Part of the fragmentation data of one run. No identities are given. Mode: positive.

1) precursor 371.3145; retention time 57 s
111.024 6
128.873 21
147.077 18
153.027 4
153.990 2
189.197 4
194.999 2
211.056 5
213.144 5
225.069 5
230.885 4
240.983 24
255.906 4
257.154 3
257.854 7
259.140 61
261.305 3
264.947 5
268.255 14
274.890 3
281.117 11
288.858 4
295.212 4
297.357 10
300.044 2
313.019 9
315.153 3
329.114 5
335.118 9
343.301 3
345.073 4
353.211 28
353.960 11
355.073 100
356.073 6
362.343 6

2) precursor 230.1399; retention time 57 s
98.925 2
110.150 2
123.977 2
130.115 2
148.836 2
155.075 2
203.892 2
230.140 100

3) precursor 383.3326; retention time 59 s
97.097 10
111.124 15
121.067 20
123.063 13
147.110 16
164.949 8
175.196 10
179.167 10
195.056 12
197.051 12
203.171 15
217.259 22
221.143 7
225.263 10
241.775 25
267.021 8
271.165 9
278.965 20
282.932 31
298.133 8
307.214 12
321.296 15
322.965 55
324.036 23
325.094 39
325.877 6
327.134 14
335.404 6
339.003 15
340.911 19
342.007 28
342.971 15
357.954 14
364.942 100
365.891 57
366.955 22

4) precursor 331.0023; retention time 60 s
95.105 10
97.051 3
111.082 5
147.096 3
164.925 6
173.036 5
174.995 4
177.133 11
189.096 4
208.137 5
211.194 5
222.203 6
253.072 100
255.042 59
257.286 5
268.021 3
270.105 17
273.037 5
275.279 7
287.054 21
289.245 8
303.357 12
313.204 89
314.149 23
315.945 5
321.008 5

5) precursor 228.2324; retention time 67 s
57.999 3
70.879 5
88.102 4
117.993 5
164.162 9
164.864 4
169.102 5
170.082 6
193.221 6
210.180 17
211.124 100

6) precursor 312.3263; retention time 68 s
108.937 3
128.953 10
131.962 3
145.936 3
153.897 3
178.920 3
226.905 9
253.888 4
271.166 12
287.768 3
287.793 3
312.326 100

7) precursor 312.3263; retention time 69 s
111.116 13
112.134 10
114.993 12
128.917 11
138.050 20
140.010 12
163.138 12
193.994 17
212.162 12
214.963 8
225.077 14
226.921 60
237.973 10
248.274 17
249.957 12
252.025 43
253.096 70
255.075 29
256.260 18
257.142 10
259.243 19
266.290 13
269.122 18
271.076 23
276.276 31
280.967 12
284.265 33
294.338 100
295.367 57

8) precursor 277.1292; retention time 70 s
95.100 11
107.006 12
111.001 7
123.131 19
155.079 11
165.110 13
181.942 7
191.136 14
193.107 12
197.250 7
203.148 88
207.087 20
217.195 25
217.979 6
219.095 19
221.199 28
231.126 23
232.998 21
235.167 24
235.906 5
236.934 53
246.996 7
259.129 100
260.045 6

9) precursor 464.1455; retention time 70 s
166.105 3
235.136 2
270.045 2
286.963 5
326.715 4
349.213 3
358.855 5
365.941 17
386.271 3
401.043 6
402.118 4
404.220 13
406.005 10
419.351 11
420.004 3
422.915 12
423.794 2
429.078 9
433.875 8
445.396 3
447.074 100
448.002 6

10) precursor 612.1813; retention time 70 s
136.026 4
210.768 10
239.215 3
275.093 17
281.103 5
282.021 7
283.091 19
307.123 14
330.987 13
355.152 66
356.165 10
357.061 100
364.997 14
371.098 10
372.173 6
403.123 11
417.048 3
492.934 5
513.832 9
529.384 6
535.596 13
549.065 7
552.047 10
553.125 4
555.076 12
556.411 11
564.966 19
567.198 9
567.803 8
580.133 3
590.038 41
593.969 10
594.784 9

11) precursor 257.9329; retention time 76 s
141.984 25
150.958 16
156.108 26
178.137 17
191.102 24
201.227 19
215.181 31
216.050 25
222.189 36
229.996 31
234.916 44
240.180 100
241.072 79

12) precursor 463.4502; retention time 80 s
112.988 5
198.072 4
199.205 7
209.000 3
215.065 6
246.995 9
256.248 5
261.219 23
293.338 11
298.334 4
319.352 7
343.128 14
344.719 10
355.193 18
370.917 4
381.844 4
389.336 6
390.820 4
400.953 10
401.707 9
402.847 4
403.894 8
404.800 17
406.005 4
407.006 12
415.257 6
418.723 26
420.783 5
422.781 11
427.273 5
431.922 4
436.883 11
440.435 6
445.122 76
446.147 100
447.237 23

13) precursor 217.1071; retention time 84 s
85.008 1
111.047 6
117.106 3
121.161 2
128.976 3
135.064 2
147.074 4
155.062 56
157.126 7
171.099 1
173.118 100
174.219 5
176.075 6
189.206 8
199.115 61
200.137 6
214.089 6

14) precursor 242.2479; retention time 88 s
98.013 11
100.108 7
102.075 6
124.067 22
128.000 6
130.146 6
138.987 12
145.003 7
155.007 10
156.039 3
163.044 5
169.183 6
178.218 10
182.075 4
183.104 7
196.092 10
197.096 8
197.933 40
198.913 6
199.858 12
201.185 4
201.862 3
210.206 10
212.141 33
214.998 12
224.171 69
225.140 100
226.206 16

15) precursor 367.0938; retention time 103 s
97.034 3
107.131 14
117.075 2
128.953 6
137.100 5
152.946 9
155.027 5
175.027 14
179.163 4
237.263 4
241.293 2
255.269 9
263.199 7
277.243 3
285.047 12
294.154 10
306.974 5
308.287 18
309.065 100
310.161 2
318.214 2
322.982 3
324.752 14
340.094 39
348.045 5
349.004 58
349.800 15

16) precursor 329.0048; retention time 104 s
130.904 2
153.075 2
174.921 21
176.998 1
181.178 2
183.179 5
187.148 2
197.019 1
199.164 3
201.116 6
207.228 3
209.243 9
217.237 2
233.115 2
243.755 5
244.966 2
249.284 3
250.987 32
252.914 100
255.025 8
269.279 9
271.308 3
275.147 2
282.329 3
284.820 2
287.261 2
292.983 2
301.269 3
303.113 6
306.046 5
310.930 19
312.261 10

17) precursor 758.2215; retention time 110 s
278.943 8
281.084 69
284.947 2
299.010 5
340.998 22
355.227 13
415.418 7
429.134 84
445.099 5
503.190 100
560.390 11
609.041 5
626.225 1
640.716 6
697.754 8
735.871 19
741.390 5

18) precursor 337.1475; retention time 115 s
152.931 10
166.839 11
183.095 43
206.931 11
221.216 5
239.074 10
249.197 34
275.053 45
277.191 49
279.089 49
295.306 17
301.190 19
311.035 9
317.187 23
319.277 100
335.036 10

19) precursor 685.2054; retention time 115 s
167.007 6
194.994 8
297.765 3
342.077 13
355.158 26
356.126 18
370.054 5
416.225 3
429.057 57
430.157 100
445.320 3
446.228 15
479.873 5
501.189 2
510.992 7
611.666 3
622.868 8
624.912 9
640.940 14
659.401 4
666.925 8
667.533 3

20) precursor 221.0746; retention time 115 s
91.907 4
107.038 4
124.021 3
124.938 10
128.953 6
203.181 4
221.074 100

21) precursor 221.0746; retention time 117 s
121.074 67
132.942 40
140.077 17
145.093 55
175.135 88
178.154 93
180.062 79
189.012 34
193.173 55
194.037 43
205.030 100

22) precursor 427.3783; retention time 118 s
85.027 2
101.021 2
110.988 7
129.019 21
141.158 9
185.098 25
203.126 11
239.276 3
251.154 2
252.943 2
269.232 100
275.296 1
287.174 29
287.844 2
298.966 1
312.848 2
315.371 42
329.061 8
340.202 1
343.146 1
349.281 1
350.847 2
365.181 3
367.076 6
367.853 3
369.396 2
381.445 4
383.304 8
409.022 15
414.353 1

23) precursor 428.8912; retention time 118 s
86.090 1
142.057 2
147.082 2
149.085 3
187.069 2
190.056 4
207.108 3
208.978 10
259.148 3
269.071 7
270.238 18
287.171 7
308.786 2
315.386 5
316.281 14
318.948 100
329.877 4
331.140 3
340.251 5
341.116 67
342.280 4
345.135 2
346.790 4
351.350 3
353.341 2
359.115 11
371.162 3
383.326 3
384.998 4
386.409 2
387.198 4
388.062 3
392.958 2
402.890 4
411.146 8
412.108 4

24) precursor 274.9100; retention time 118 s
121.109 51
135.065 13
137.933 16
156.033 37
159.049 44
167.023 19
184.938 13
196.029 51
197.096 21
214.964 48
216.965 89
229.186 9
231.082 74
232.188 20
247.852 36
248.943 46
257.254 86
258.142 100

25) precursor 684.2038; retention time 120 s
213.094 4
221.067 2
285.010 2
295.364 1
341.135 10
355.116 13
362.886 2
400.133 4
429.169 100
445.071 3
496.371 2
530.404 3
597.273 4
604.737 5
608.860 2
626.490 1
640.945 1
641.644 1
654.019 8
666.070 2

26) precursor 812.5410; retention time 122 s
207.993 36
222.007 6
471.300 4
528.210 8
546.355 6
605.702 15
627.626 100
628.469 13
671.025 2
672.772 9
688.030 2
695.745 1
714.798 11
715.935 2
725.701 19
726.887 3
750.363 2
776.751 6
779.040 4
781.414 4
793.929 8
794.577 12
795.417 4

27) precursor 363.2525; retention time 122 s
99.015 4
107.093 3
129.003 7
135.954 9
148.978 8
166.186 8
168.993 6
175.107 8
195.045 9
201.040 7
220.981 5
222.956 8
246.908 29
265.136 16
278.979 7
281.843 7
289.923 3
301.299 5
305.163 4
307.666 11
318.318 3
321.827 20
327.677 7
336.892 4
338.016 10
344.988 100
346.142 19
346.888 5

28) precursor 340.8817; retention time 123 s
84.887 9
99.131 7
137.100 8
153.097 4
155.175 3
164.916 3
183.209 10
197.132 9
209.091 29
223.144 7
226.871 5
229.210 6
231.130 4
239.171 2
254.113 3
261.245 5
280.865 23
283.149 15
284.998 15
294.236 4
295.236 7
297.258 11
309.230 11
313.224 4
323.052 100
324.269 7
325.091 5

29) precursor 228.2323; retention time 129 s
80.894 3
87.030 2
97.955 9
114.015 1
115.005 2
125.985 8
128.923 8
157.082 7
164.104 10
169.014 12
175.086 2
182.135 3
186.177 5
187.140 4
191.204 8
196.200 2
198.167 6
210.191 16
211.208 31
228.229 100

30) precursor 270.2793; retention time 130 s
60.050 5
85.108 5
109.079 13
124.990 7
132.028 2
184.952 9
185.947 8
198.212 4
199.178 15
207.082 6
210.218 5
211.979 4
213.119 23
216.920 11
224.103 5
226.078 10
227.142 3
228.947 3
234.258 9
235.278 19
242.224 13
252.312 100
253.319 71
254.031 5

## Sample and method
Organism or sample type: Homo sapiens
Acquired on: LTQ Orbitrap Velos
Preparation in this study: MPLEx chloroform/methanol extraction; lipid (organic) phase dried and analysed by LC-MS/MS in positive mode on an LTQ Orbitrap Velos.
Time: 7 hours
Method: lipidomics, positive mode
Material: Calu-3 2B4 cells
Treatment: MERS-CoV delta4b mutant infection
Data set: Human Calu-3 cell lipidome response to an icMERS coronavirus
